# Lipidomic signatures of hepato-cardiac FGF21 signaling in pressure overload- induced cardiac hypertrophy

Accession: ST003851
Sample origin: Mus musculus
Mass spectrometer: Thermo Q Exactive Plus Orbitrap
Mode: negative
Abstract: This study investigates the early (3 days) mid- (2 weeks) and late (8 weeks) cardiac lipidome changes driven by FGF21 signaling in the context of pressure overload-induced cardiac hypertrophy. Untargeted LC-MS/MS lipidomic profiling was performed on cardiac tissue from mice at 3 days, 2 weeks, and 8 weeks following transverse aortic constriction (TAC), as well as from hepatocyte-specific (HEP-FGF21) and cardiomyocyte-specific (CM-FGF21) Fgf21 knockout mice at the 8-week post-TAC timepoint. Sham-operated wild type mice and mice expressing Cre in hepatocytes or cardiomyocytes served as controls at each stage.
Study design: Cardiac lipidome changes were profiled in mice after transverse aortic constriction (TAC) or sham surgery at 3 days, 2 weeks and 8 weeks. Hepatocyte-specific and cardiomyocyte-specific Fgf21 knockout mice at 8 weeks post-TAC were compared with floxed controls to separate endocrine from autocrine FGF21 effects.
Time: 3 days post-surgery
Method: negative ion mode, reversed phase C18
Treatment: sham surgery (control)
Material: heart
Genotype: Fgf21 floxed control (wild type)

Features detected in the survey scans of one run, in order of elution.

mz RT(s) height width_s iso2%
788.5617 712 3.4e5 16 -
262.9953 712 1.0e5 126 -
401.0426 712 7.2e4 76 -
230.9882 712 6.8e4 9 -
703.5493 713 8.5e4 16 -
501.0364 714 8.5e4 188 -
955.5231 714 1.4e5 13 -
198.8636 715 1.4e5 16 -
314.8611 715 1.2e5 18 -
298.8658 715 7.0e4 25 -
334.8245 715 6.2e4 11 -
287.9041 715 9.2e4 15 -
245.0043 715 7.9e4 14 -
229.8613 715 6.4e4 9 -
215.8454 716 2.2e5 14 -
954.5245 716 9.2e4 12 -
202.8565 716 7.3e4 16 -
341.8581 717 3.3e5 70 -
201.8583 717 2.8e5 15 -
212.9103 717 2.7e5 17 -
702.5459 717 2.1e5 18 -
332.8275 717 1.5e5 14 -
259.9012 717 1.0e5 16 -
383.0157 717 1.0e5 161 -
956.5249 717 9.7e4 12 -
301.9561 717 8.8e4 16 -
920.5710 717 7.7e4 12 -
794.5732 717 1.1e5 13 -
359.8463 718 9.3e4 14 -
199.8503 719 9.1e4 14 -
343.8536 719 1.5e5 17 -
206.9720 719 1.0e5 71 -
356.9082 719 6.6e4 25 -
909.6447 720 1.0e5 12 -
212.9974 720 9.1e4 7 -
230.9882 720 7.2e4 14 -
323.0140 721 1.4e5 161 -
795.5762 721 7.0e4 10 -
353.0049 722 8.1e4 73 -
437.0235 724 1.1e5 249 -
212.9970 724 1.0e5 5 -
319.0392 724 6.8e4 96 -
563.0336 726 6.8e4 131 -
363.0096 726 6.8e4 88 -
826.4715 729 3.1e5 11 -
233.0040 729 1.2e5 244 -
409.0312 729 6.9e4 51 -
212.9973 730 8.5e4 6 -
245.0043 730 8.5e4 13 -
539.0351 730 6.8e4 77 -
874.4768 730 1.3e5 13 -
297.0171 730 6.7e4 61 -
595.0403 730 6.5e4 10 -
517.0312 730 6.2e4 143 -
353.0247 731 9.7e4 107 -
230.9883 731 8.3e4 22 -
195.0066 731 6.6e4 117 -
281.0058 731 6.4e4 89 -
858.6698 732 7.9e4 13 -
485.0248 732 7.3e4 235 -
537.0183 732 7.1e4 107 -
397.0114 732 7.0e4 134 -
877.4795 732 8.1e4 13 -
901.4905 732 7.2e4 8 -
187.9773 733 1.2e5 27 -
894.6251 733 1.1e5 17 -
272.9972 733 6.3e4 12 -
367.0044 733 6.3e4 54 -
754.5681 733 1.1e5 13 -
447.0279 733 9.2e4 95 -
215.0131 733 6.3e4 110 -
429.0373 734 7.9e4 52 -
189.0072 734 6.9e4 99 -
946.5862 735 1.6e5 28 -
772.5882 735 1.3e5 27 -
978.5758 735 7.3e4 18 -
303.0076 735 7.0e4 115 -
982.5404 736 2.0e5 28 -
419.0331 736 9.4e4 82 -
369.0361 736 8.7e4 153 -
511.0401 736 8.0e4 77 -
581.0443 736 6.2e4 65 -
900.5965 737 1.1e5 30 -
836.6206 738 1.0e5 25 -
212.9973 738 9.6e4 7 -
401.0061 738 8.9e4 184 -
822.5812 738 8.9e4 29 -
927.5068 738 7.3e4 13 -
340.8602 739 1.3e5 43 -
937.4908 739 7.5e4 11 -
870.6247 739 6.8e4 18 -
533.0062 739 6.3e4 50 -
315.0080 740 7.8e4 72 -
287.0127 740 6.7e4 140 -
980.5401 740 1.8e5 28 -
395.0155 740 8.2e4 68 -
164.9958 740 7.8e4 213 -
187.1061 740 7.7e4 166 -
981.5385 741 3.2e5 30 -
245.0042 742 8.0e4 5 -
597.0192 742 6.3e4 116 -
678.5303 743 1.6e5 10 -
200.1186 744 1.2e5 148 -
223.0195 744 7.4e4 195 -
183.0065 744 6.8e4 134 -
433.0486 744 6.4e4 93 -
397.0311 744 8.6e4 107 -
943.5013 744 7.6e4 11 -
627.5327 745 2.2e5 10 -
453.0184 745 6.9e4 82 -
245.0043 746 7.9e4 15 -
180.9725 746 6.8e4 58 -
298.9965 747 6.9e4 147 -
356.9083 747 6.8e4 27 -
301.0120 747 7.5e4 107 -
220.8869 748 2.1e5 9 -
222.8840 748 1.3e5 13 -
185.0022 748 6.3e4 211 -
182.9864 748 7.2e4 47 -
768.5565 749 1.5e5 11 -
314.8611 749 1.0e5 34 -
298.8658 750 6.4e4 33 -
212.9974 751 9.2e4 15 -
967.5016 752 1.3e5 12 -
253.0105 752 6.2e4 100 -
844.5872 752 1.2e5 11 -
289.0120 752 7.7e4 126 -
332.8275 754 2.2e5 37 -
210.9162 755 6.8e4 38 -
331.8296 756 6.8e4 42 -
244.9853 757 7.0e4 136 -
358.8485 759 8.8e4 36 -
883.6283 760 2.4e5 17 -
194.9879 760 1.0e5 156 -
245.0043 760 8.6e4 7 -
173.9251 760 1.7e5 29 -
200.8507 760 1.3e5 27 -
216.8456 760 9.9e4 30 -
183.8552 760 8.8e4 22 -
284.9971 761 7.3e4 79 -
220.9838 761 7.8e4 97 -
230.9883 762 8.0e4 15 -
274.9962 762 6.5e4 143 -
216.9924 763 6.5e4 213 -
230.9873 765 6.8e4 28 -
245.0043 766 8.0e4 4 -
908.6409 766 1.9e5 20 -
334.8245 767 7.2e4 38 -
802.5776 768 2.6e5 13 -
909.6443 768 1.1e5 19 -
212.9974 769 9.2e4 15 -
256.9065 769 1.3e5 33 -
257.0053 769 7.2e4 69 -
260.8993 769 7.2e4 31 -
322.7984 770 8.2e4 30 -
324.7955 770 6.5e4 29 -
359.8464 771 1.5e5 34 -
349.8174 771 1.0e5 29 -
456.8333 771 7.1e4 31 -
277.8750 772 8.4e4 28 -
245.0044 772 7.4e4 10 -
283.7819 772 6.9e4 20 -
287.9040 772 2.8e5 26 -
401.8815 772 2.5e5 22 -
301.9561 772 1.7e5 32 -
229.8613 772 1.4e5 29 -
243.9530 772 8.7e4 37 -
197.8559 772 6.2e4 18 -
219.8323 773 1.4e5 27 -
243.9136 773 7.5e4 31 -
161.9125 773 6.8e4 37 -
227.9067 773 6.4e4 30 -
202.8564 774 2.3e5 30 -
252.9906 774 7.1e4 217 -
183.9163 774 6.3e4 25 -
259.9012 775 2.8e5 32 -
244.8972 775 6.6e4 26 -
243.8993 775 8.0e4 15 -
217.8777 775 6.8e4 26 -
212.9974 776 9.1e4 15 -
356.9997 777 8.8e4 231 -
661.0320 777 7.5e4 39 -
435.0080 777 7.1e4 96 -
256.9856 777 6.7e4 31 -
337.0300 778 1.0e5 129 -
264.9911 778 7.2e4 246 -
418.9968 778 6.9e4 51 -
477.0184 778 6.5e4 28 -
533.0425 778 9.2e4 65 -
529.0310 778 9.1e4 36 -
205.0087 778 9.1e4 111 -
455.0144 778 8.6e4 76 -
193.0862 778 7.0e4 137 -
543.0282 778 6.4e4 29 -
269.0057 778 6.3e4 17 -
800.6273 779 3.2e5 7 -
914.6051 779 2.3e5 5 -
218.9881 779 1.4e5 166 -
405.0174 779 1.2e5 160 -
387.0270 779 1.1e5 246 -
245.0043 779 8.3e4 24 -
413.0060 779 6.9e4 34 -
445.0122 779 6.8e4 96 -
581.0246 779 6.7e4 15 -
531.0272 779 6.4e4 139 -
704.5463 780 1.6e5 6 -
626.5296 780 1.3e5 5 -
469.0297 780 1.0e5 108 -
230.9882 780 8.3e4 27 -
431.0165 780 7.7e4 37 -
207.0043 780 7.6e4 18 -
344.9983 780 6.8e4 16 -
234.9833 780 6.7e4 36 -
748.5419 780 6.7e4 5 -
271.0013 780 6.6e4 26 -
573.0375 780 6.5e4 29 -
305.0034 780 6.4e4 144 -
619.0218 780 6.4e4 94 -
247.0000 781 1.2e5 149 -
535.0221 781 7.4e4 73 -
565.0491 781 7.3e4 136 -
297.1629 781 7.2e4 26 -
545.0430 781 6.3e4 95 -
206.9880 782 1.1e5 99 -
365.0048 782 7.9e4 45 -
451.0028 782 7.5e4 122 -
569.0243 782 7.4e4 94 -
812.5827 782 2.4e5 5 -
339.0091 782 1.1e5 31 -
662.5742 782 1.0e5 7 -
593.0439 782 7.4e4 216 -
549.0182 782 7.0e4 31 -
675.0475 782 6.3e4 14 -
609.0386 782 6.3e4 65 -
208.9836 782 6.2e4 51 -
844.4812 783 3.3e5 5 16
782.5720 783 1.7e5 6 -
714.5459 783 1.6e5 7 -
812.5438 783 1.3e5 6 -
883.4560 783 8.3e4 4 -
892.4874 784 1.9e5 7 -
1007.5546 784 7.5e4 28 -
224.9952 784 7.0e4 149 -
890.6293 785 1.6e5 8 -
234.9997 785 9.1e4 109 -
320.9984 785 7.2e4 149 -
236.9954 785 6.2e4 251 -
760.5661 785 1.4e5 7 -
433.0120 785 1.2e5 9 -
766.5405 785 9.7e4 34 -
866.5932 785 8.9e4 13 -
255.0062 785 7.1e4 81 -
835.6183 785 6.3e4 7 -
236.9790 785 6.3e4 68 -
1381.8582 786 2.5e5 5 35
473.2831 786 1.7e5 23 -
816.5775 786 6.8e4 15 -
774.5454 787 2.3e5 16 -
896.6398 787 1.0e5 9 -
1355.8426 787 2.2e5 3 33
757.6132 787 1.7e5 6 -
200.9973 787 1.4e5 241 -
804.5937 787 1.1e5 7 -
807.6169 788 2.4e5 5 21
920.6406 788 2.1e5 5 -
757.6271 788 2.0e5 5 -
943.5012 788 1.3e5 4 -
677.5458 788 1.2e5 7 -
854.5931 788 1.1e5 16 -
654.5517 788 9.9e4 4 -
367.0205 788 7.6e4 147 -
399.0268 788 7.4e4 32 -
499.0210 788 6.9e4 97 -
575.0530 788 6.9e4 58 -
567.0283 788 6.2e4 16 -
688.5893 789 3.0e5 4 -
965.5758 789 2.3e5 5 -
834.6356 789 2.2e5 6 -
879.5968 789 2.0e5 27 -
850.5615 789 1.8e5 28 -
758.6166 789 1.4e5 6 -
152.9958 789 1.1e5 102 -
347.0140 789 6.9e4 92 -
525.0193 789 6.9e4 19 -
892.6085 789 6.9e4 11 -
626.5486 790 1.7e5 13 -
842.5928 790 1.3e5 16 -
919.5011 790 1.3e5 11 -
834.5307 790 1.0e5 44 -
870.4970 790 1.0e5 9 -
611.0344 790 7.0e4 286 -
507.0285 790 6.7e4 6 -
754.5770 791 2.9e5 7 -
790.5982 791 2.8e5 8 -
373.0111 791 1.3e5 244 -
746.5145 791 6.8e4 41 -
421.0123 791 6.6e4 154 -
612.5577 792 1.8e5 3 -
203.9402 792 1.1e5 28 -
868.6440 792 6.9e4 4 -
855.5958 792 6.7e4 19 -
918.6612 793 2.5e5 6 -
851.5647 793 1.0e5 32 -
212.9972 793 8.2e4 8 -
215.8453 793 8.2e4 3 -
473.0053 793 6.4e4 150 -
878.5932 793 3.4e5 28 -
791.5440 793 2.0e5 31 -
846.6038 793 1.4e5 5 -
762.5092 793 6.3e4 26 -
816.6136 794 3.2e5 7 -
869.6761 794 1.9e5 4 -
766.5773 794 1.7e5 3 -
349.0137 794 7.8e4 75 -
190.8874 794 7.2e4 49 -
491.0341 794 7.2e4 163 -
928.5195 795 1.9e5 3 -
481.3328 795 1.7e5 14 -
908.6404 795 1.5e5 7 -
681.5257 795 1.5e5 4 -
459.3275 795 8.3e4 34 -
927.5054 795 8.0e4 5 -
977.5221 795 7.5e4 5 -
350.9893 795 7.2e4 9 -
545.0257 795 7.1e4 25 -
762.5816 795 6.7e4 3 -
653.0451 795 6.5e4 54 -
559.0413 795 6.3e4 34 -
619.0420 795 6.2e4 11 -
878.5014 796 3.0e5 4 -
870.5638 796 2.7e5 5 -
900.5085 796 1.4e5 4 -
783.6301 796 1.4e5 4 -
367.0041 796 6.8e4 23 -
675.0474 796 6.5e4 59 -
157.8997 796 6.2e4 12 -
587.0356 796 6.2e4 18 -
220.8868 796 1.9e5 7 -
885.6431 796 1.7e5 11 -
633.5583 796 1.7e5 11 -
222.8838 796 1.4e5 11 -
948.4678 796 9.5e4 3 -
513.0193 796 8.4e4 10 -
481.0131 796 7.8e4 59 -
547.0218 796 7.7e4 100 -
557.0257 796 7.4e4 62 -
991.5915 796 6.4e4 7 -
1263.8316 797 2.3e5 3 -
808.5859 797 1.7e5 4 -
250.9949 797 1.4e5 159 -
992.5909 797 8.9e4 9 -
399.0101 797 7.0e4 28 -
563.0162 797 6.8e4 106 -
595.0229 797 6.3e4 83 -
832.5875 798 3.2e5 3 -
957.6376 798 1.1e5 5 -
465.0182 798 9.0e4 112 -
171.0189 798 8.9e4 50 -
242.1760 798 8.6e4 23 -
941.4768 798 8.2e4 7 -
1211.7526 799 1.5e5 9 -
435.0277 799 7.3e4 9 -
415.0024 799 6.2e4 7 -
612.5576 799 2.2e5 5 -
1152.7646 799 1.6e5 3 -
341.0045 799 1.3e5 15 -
868.6089 799 8.8e4 11 -
822.6033 799 8.3e4 3 -
673.5743 800 1.7e5 5 -
803.6291 800 1.6e5 9 -
341.8580 800 1.1e5 8 -
910.6562 800 1.0e5 18 -
724.5720 800 9.6e4 3 -
230.9882 800 7.8e4 14 -
732.5565 801 2.5e5 4 -
712.5664 801 2.3e5 5 -
198.8636 801 2.1e5 7 -
259.9011 801 1.2e5 7 -
243.9530 801 1.0e5 7 -
202.8564 801 9.6e4 6 -
199.8503 801 9.2e4 7 -
154.9914 801 9.1e4 191 -
161.9124 801 8.0e4 13 -
742.5769 801 7.1e4 4 -
872.6402 802 2.5e5 10 -
215.8454 802 1.4e5 7 -
802.4715 802 1.1e5 3 -
851.4752 802 1.0e5 4 -
513.0362 802 6.3e4 144 -
256.9064 802 6.3e4 13 -
953.5223 803 1.1e5 5 -
519.0269 803 9.5e4 101 -
219.8323 803 8.6e4 7 -
511.0214 803 6.3e4 6 -
814.6429 804 2.8e5 3 -
928.6207 804 2.0e5 3 -
186.9979 804 1.1e5 245 -
770.5727 804 1.0e5 4 -
483.0091 804 8.4e4 240 -
245.0040 804 7.4e4 4 -
